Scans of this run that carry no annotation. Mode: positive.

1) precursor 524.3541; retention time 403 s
[522.230,150]  [503.368,142]  [417.296,140]  [347.197,140]  [259.162,150]  [237.144,142]  [185.073,304]  [184.103,169]  [184.074,999]  [147.124,140].

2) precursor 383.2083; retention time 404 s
[325.330,309]  [325.325,216]  [324.324,999]  [257.106,155]  [253.849,200]  [250.956,216]  [250.178,164]  [173.023,245]  [123.037,164]  [109.065,145].

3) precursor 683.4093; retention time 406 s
[574.952,902]  [456.001,957]  [421.165,763]  [376.258,763]  [373.241,999]  [371.220,847]  [307.152,985]  [301.134,818]  [259.099,847]  [184.084,763].

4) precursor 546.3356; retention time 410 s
[488.283,208]  [487.284,999]  [461.261,217]  [363.273,112]  [267.155,226]  [248.098,118]  [235.144,112]  [146.982,199]  [133.085,119]  [104.107,246].

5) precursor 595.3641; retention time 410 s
[593.403,999]  [474.331,766]  [465.779,794]  [410.975,985]  [370.887,889]  [365.138,999]  [324.895,835]  [262.253,766]  [184.068,794]  [107.046,876].

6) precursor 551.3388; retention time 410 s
[545.847,175]  [473.343,175]  [450.508,163]  [341.213,159]  [325.190,163]  [249.099,171]  [217.131,166]  [203.104,183]  [184.075,999]  [143.118,175].

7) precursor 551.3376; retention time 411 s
[549.429,411]  [416.155,292]  [401.768,287]  [364.283,383]  [319.231,296]  [252.231,273]  [247.130,296]  [236.140,406]  [186.077,273]  [184.072,999].

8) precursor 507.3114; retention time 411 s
[370.209,759]  [308.898,923]  [291.167,834]  [260.876,999]  [243.139,771]  [227.027,948]  [216.047,759]  [209.113,784]  [184.076,733]  [113.058,784].

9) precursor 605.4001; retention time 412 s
[603.381,131]  [603.230,143]  [589.433,141]  [403.277,157]  [319.171,141]  [301.143,138]  [278.170,138]  [245.157,134]  [235.165,134]  [184.075,999].

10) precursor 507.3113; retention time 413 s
[417.289,688]  [337.196,833]  [323.023,655]  [322.243,733]  [320.210,999]  [317.002,699]  [258.122,710]  [209.090,733]  [181.024,688]  [129.038,677].

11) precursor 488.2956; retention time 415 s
[447.283,96]  [446.271,261]  [445.270,999]  [443.218,55]  [427.258,117]  [365.306,91]  [195.004,88]  [176.993,450]  [146.001,119]  [120.966,142].

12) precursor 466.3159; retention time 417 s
[393.292,31]  [392.292,58]  [313.330,71]  [312.326,211]  [295.320,214]  [294.317,999]  [155.012,57]  [142.026,30].

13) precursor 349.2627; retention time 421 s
[240.875,56]  [193.156,74]  [180.149,121]  [179.144,999]  [159.119,91]  [152.119,60]  [123.079,202]  [109.100,117]  [97.066,59]  [96.106,65].

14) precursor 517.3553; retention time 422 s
[365.080,712]  [362.226,903]  [309.131,753]  [271.095,780]  [247.164,684]  [211.027,822]  [184.072,999]  [177.000,862]  [165.033,684]  [115.071,726].

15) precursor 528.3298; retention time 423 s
[525.854,149]  [525.257,146]  [351.180,149]  [283.168,201]  [260.067,168]  [253.101,149]  [204.043,541]  [125.080,247]  [124.076,999]  [106.065,611].

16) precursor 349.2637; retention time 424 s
[307.221,132]  [294.217,106]  [293.214,698]  [180.145,247]  [179.145,497]  [161.133,164]  [135.081,209]  [133.100,108]  [124.085,103]  [123.081,999].

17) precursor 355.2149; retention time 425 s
[257.189,510]  [213.935,476]  [194.915,476]  [173.132,677]  [145.108,972]  [134.098,771]  [131.086,597]  [129.073,999]  [121.103,523]  [105.071,899].

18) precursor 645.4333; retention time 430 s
[585.116,245]  [435.305,240]  [400.261,287]  [390.278,319]  [381.304,356]  [314.205,282]  [260.137,282]  [226.967,314]  [132.104,485]  [104.107,999].

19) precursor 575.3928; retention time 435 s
[573.276,908]  [463.205,766]  [461.293,675]  [389.312,999]  [345.246,856]  [321.204,882]  [277.192,804]  [263.877,882]  [241.185,713]  [217.157,766].

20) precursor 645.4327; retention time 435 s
[643.804,496]  [425.268,897]  [424.899,472]  [405.225,535]  [295.113,449]  [288.910,449]  [242.922,503]  [206.167,440]  [132.104,999]  [104.108,645].

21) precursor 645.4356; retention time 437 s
[578.788,554]  [555.190,673]  [552.161,524]  [550.180,554]  [319.213,524]  [246.943,584]  [226.949,544]  [197.119,643]  [132.105,544]  [104.107,999].

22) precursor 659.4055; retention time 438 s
[600.387,33]  [452.846,33]  [354.211,234]  [353.209,999]  [330.209,65]  [329.208,201].

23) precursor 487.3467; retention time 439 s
[403.284,303]  [401.305,233]  [401.260,246]  [368.202,344]  [367.194,999]  [364.118,270]  [353.210,336]  [213.050,237]  [161.122,254]  [128.954,246].

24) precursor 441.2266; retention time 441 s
[426.497,999]  [422.843,710]  [415.172,762]  [383.136,710]  [341.230,683]  [332.160,723]  [167.105,618]  [158.097,657]  [128.972,749]  [125.061,802].

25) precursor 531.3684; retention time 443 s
[509.247,756]  [418.931,891]  [367.201,783]  [353.210,959]  [347.282,729]  [345.134,837]  [301.153,999]  [123.043,891]  [122.021,797]  [106.064,729].

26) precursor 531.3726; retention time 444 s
[474.303,928]  [466.289,714]  [419.192,728]  [397.339,899]  [379.149,843]  [357.322,742]  [309.919,799]  [308.260,757]  [221.110,999]  [191.063,742].

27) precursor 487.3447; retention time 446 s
[401.272,733]  [361.231,999]  [353.204,799]  [283.848,693]  [264.083,640]  [249.114,666]  [235.128,733]  [211.111,946]  [158.969,613]  [113.098,733].

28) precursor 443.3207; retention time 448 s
[222.059,699]  [220.904,670]  [182.962,685]  [181.083,756]  [165.048,713]  [151.009,856]  [129.989,713]  [125.099,999]  [111.042,728]  [90.973,942].

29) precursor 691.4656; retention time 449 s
[632.068,180]  [630.456,223]  [410.184,169]  [358.240,394]  [357.241,999]  [353.216,180]  [331.250,175]  [317.172,184]  [308.905,235]  [128.954,169].

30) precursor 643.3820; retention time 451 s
[614.342,110]  [391.266,91]  [342.181,299]  [341.238,87]  [341.181,999]  [325.201,149]  [263.118,94]  [179.069,115]  [159.112,96]  [131.083,108].

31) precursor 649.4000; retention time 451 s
[635.319,120]  [609.349,217]  [409.173,102]  [379.166,125]  [358.227,102]  [349.209,193]  [348.202,237]  [347.695,110]  [347.197,999]  [325.211,102].

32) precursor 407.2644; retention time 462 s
[296.158,753]  [295.154,666]  [282.173,413]  [281.171,456]  [235.217,500]  [193.081,420]  [169.054,434]  [156.037,478]  [149.024,999]  [125.057,413].

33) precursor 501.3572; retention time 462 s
[349.282,623]  [349.245,843]  [287.201,713]  [223.149,830]  [202.920,545]  [193.122,545]  [183.111,610]  [172.095,597]  [171.099,869]  [158.968,999].

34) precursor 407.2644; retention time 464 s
[296.162,741]  [292.232,482]  [290.190,603]  [276.126,534]  [235.175,482]  [213.173,465]  [205.078,508]  [150.030,999]  [147.122,551]  [136.007,577].

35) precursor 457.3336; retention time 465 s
[415.336,768]  [399.239,768]  [367.218,961]  [332.230,961]  [331.214,999]  [253.108,679]  [251.130,807]  [234.949,704]  [205.046,730]  [167.064,679].

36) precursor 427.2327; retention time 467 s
[425.286,247]  [367.194,325]  [315.125,767]  [301.142,279]  [200.022,192]  [189.016,999]  [168.108,186]  [167.105,819]  [143.109,183]  [116.032,241].

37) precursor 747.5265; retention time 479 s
[745.475,120]  [533.842,166]  [425.125,128]  [386.276,515]  [385.269,999]  [376.974,159]  [368.892,135]  [326.209,135]  [268.056,125]  [226.953,193].

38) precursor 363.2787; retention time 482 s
[180.148,132]  [179.144,999]  [161.132,76]  [158.964,48]  [147.119,81]  [138.143,45]  [133.100,72]  [123.081,307]  [119.084,77]  [109.066,145].

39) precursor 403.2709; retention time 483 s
[403.275,141]  [387.269,137]  [386.278,290]  [385.272,999]  [364.291,255]  [343.193,146]  [292.156,128]  [274.147,135]  [179.150,144]  [122.032,141].

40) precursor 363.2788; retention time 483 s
[331.263,71]  [275.202,62]  [193.159,96]  [180.146,162]  [179.143,999]  [177.130,58]  [133.101,66]  [124.086,72]  [123.081,311]  [109.065,138].

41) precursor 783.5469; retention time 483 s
[407.277,171]  [405.285,62]  [404.284,293]  [403.282,999]  [385.269,72].

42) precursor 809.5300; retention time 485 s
[807.581,201]  [806.549,157]  [430.266,243]  [429.260,999]  [428.250,289]  [427.248,367]  [424.265,160]  [403.278,201]  [244.108,170]  [109.065,175].

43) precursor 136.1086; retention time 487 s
[136.112,202]  [133.960,101]  [123.101,101]  [122.092,196]  [121.090,999]  [120.080,471]  [119.077,136]  [118.064,99]  [106.065,336]  [94.065,103].

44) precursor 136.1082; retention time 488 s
[134.094,242]  [133.089,129]  [123.094,162]  [122.091,179]  [121.089,999]  [120.081,457]  [119.068,157]  [107.068,127]  [105.058,160]  [104.053,151].

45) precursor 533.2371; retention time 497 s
[518.235,212]  [516.246,806]  [515.245,999]  [505.261,287]  [499.359,232]  [488.330,224]  [477.227,216]  [387.192,216]  [347.198,224]  [235.092,212].

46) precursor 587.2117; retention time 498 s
[543.373,301]  [543.237,562]  [527.216,386]  [512.238,324]  [511.215,375]  [483.221,999]  [471.873,341]  [455.218,341]  [373.172,306]  [107.085,284].

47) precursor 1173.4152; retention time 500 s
[965.496,80]  [930.431,76]  [820.523,80]  [590.266,104]  [589.236,254]  [588.228,636]  [587.313,98]  [587.233,999]  [489.067,84]  [295.198,164].

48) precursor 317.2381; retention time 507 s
[175.151,355]  [173.131,507]  [157.099,360]  [145.102,351]  [133.101,527]  [131.085,490]  [121.101,382]  [119.086,999]  [107.086,344]  [105.069,391].

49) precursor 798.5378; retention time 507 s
[781.566,84]  [781.547,84]  [780.548,122]  [493.288,89]  [359.254,99]  [332.233,122]  [331.222,95]  [285.225,104]  [184.074,999]  [104.111,115].

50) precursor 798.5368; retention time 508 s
[780.548,231]  [381.316,141]  [331.237,187]  [223.129,141]  [219.944,157]  [186.132,157]  [186.085,137]  [185.080,168]  [184.076,999]  [95.089,131].

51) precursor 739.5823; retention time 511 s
[452.840,50]  [438.218,52]  [397.043,49]  [383.303,101]  [382.299,547]  [381.297,999]  [379.201,49]  [244.946,49]  [175.954,47]  [158.966,51].

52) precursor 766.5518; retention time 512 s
[764.536,126]  [637.821,135]  [408.281,123]  [362.936,112]  [274.885,126]  [243.956,126]  [226.959,110]  [200.955,139]  [185.066,146]  [184.075,999].

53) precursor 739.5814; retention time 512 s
[737.511,133]  [481.856,128]  [394.000,141]  [385.428,128]  [381.297,999]  [315.223,120]  [270.985,164]  [265.960,120]  [226.960,122]  [158.965,114].

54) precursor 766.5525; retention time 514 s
[695.493,87]  [624.314,85]  [430.913,153]  [409.291,128]  [264.955,101]  [255.164,88]  [226.952,104]  [186.085,87]  [184.075,999]  [106.956,104].

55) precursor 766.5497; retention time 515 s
[764.451,82]  [735.391,76]  [437.186,82]  [430.914,77]  [407.311,123]  [405.187,76]  [270.982,80]  [226.957,107]  [185.077,143]  [184.075,999].

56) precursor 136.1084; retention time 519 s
[134.097,217]  [122.090,112]  [121.089,999]  [120.081,374]  [107.073,110]  [106.066,132]  [105.060,122]  [104.051,103]  [95.079,110]  [93.072,103].

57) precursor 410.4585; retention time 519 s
[321.208,671]  [293.164,671]  [242.286,745]  [186.221,984]  [165.046,880]  [164.104,894]  [157.003,701]  [150.135,999]  [148.084,686]  [85.057,686].

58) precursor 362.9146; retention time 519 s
[361.247,726]  [342.309,383]  [315.237,422]  [300.919,437]  [267.120,398]  [226.951,539]  [158.967,999]  [150.028,531]  [149.023,648]  [140.150,422].

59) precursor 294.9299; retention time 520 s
[257.262,102]  [256.264,999]  [243.201,89]  [238.252,79]  [159.970,98]  [158.969,89]  [140.108,93]  [123.114,118]  [117.093,93]  [111.120,95].

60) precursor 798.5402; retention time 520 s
[798.552,217]  [679.446,145]  [669.718,160]  [439.856,142]  [434.903,129]  [385.220,129]  [362.936,132]  [336.936,168]  [184.072,999]  [149.130,150].

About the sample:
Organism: Acropora yongei
Instrument: maXis
Method: C18 UPLC, positive ESI, maXis Q-TOF
Material: coral tissue extract
Extract: 70% methanol
Data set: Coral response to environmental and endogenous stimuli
